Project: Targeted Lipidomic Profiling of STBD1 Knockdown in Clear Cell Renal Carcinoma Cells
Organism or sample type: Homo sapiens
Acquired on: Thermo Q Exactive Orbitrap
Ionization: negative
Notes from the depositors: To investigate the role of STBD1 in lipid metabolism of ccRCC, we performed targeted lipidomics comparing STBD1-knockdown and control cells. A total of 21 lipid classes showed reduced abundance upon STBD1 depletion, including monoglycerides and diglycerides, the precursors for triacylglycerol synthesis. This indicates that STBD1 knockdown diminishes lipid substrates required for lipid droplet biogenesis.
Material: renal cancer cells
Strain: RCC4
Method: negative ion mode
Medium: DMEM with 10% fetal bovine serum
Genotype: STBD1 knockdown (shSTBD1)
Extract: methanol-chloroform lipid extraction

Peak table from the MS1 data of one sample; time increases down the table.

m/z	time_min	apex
295.8320	0.03	8.5e4
258.9365	0.03	2.7e4
657.7493	0.03	2.0e4
395.7807	0.04	3.1e4
772.6339	0.04	3.0e4
524.7746	0.04	1.9e4
290.8034	0.04	1.6e4
359.8697	0.04	3.4e4
638.7018	0.04	2.9e4
512.8353	0.04	2.8e4
626.7040	0.04	2.7e4
356.8474	0.04	2.6e4
316.8148	0.04	2.2e4
342.8441	0.07	8.3e4
311.8519	0.07	3.4e4
669.7047	0.07	2.7e4
311.8795	0.07	2.5e4
327.8550	0.07	2.4e4
520.7785	0.07	2.3e4
460.1114	0.07	2.0e4
370.8390	0.09	1.3e5
357.8448	0.09	3.1e4
275.8797	0.09	3.1e4
324.8562	0.09	2.8e4
216.8178	0.09	2.8e4
207.8319	0.09	2.0e4
269.1761	0.09	1.9e4
640.7002	0.09	1.9e4
608.7345	0.09	1.8e4
294.8802	0.09	1.6e4
216.8766	0.12	1.1e5
278.8534	0.12	3.0e4
234.8556	0.12	2.3e4
243.1963	0.12	2.2e4
241.1807	0.12	2.1e4
213.0767	0.12	1.9e4
241.8988	0.15	1.5e5
228.9444	0.15	4.2e4
233.8081	0.15	3.4e4
362.8755	0.15	3.1e4
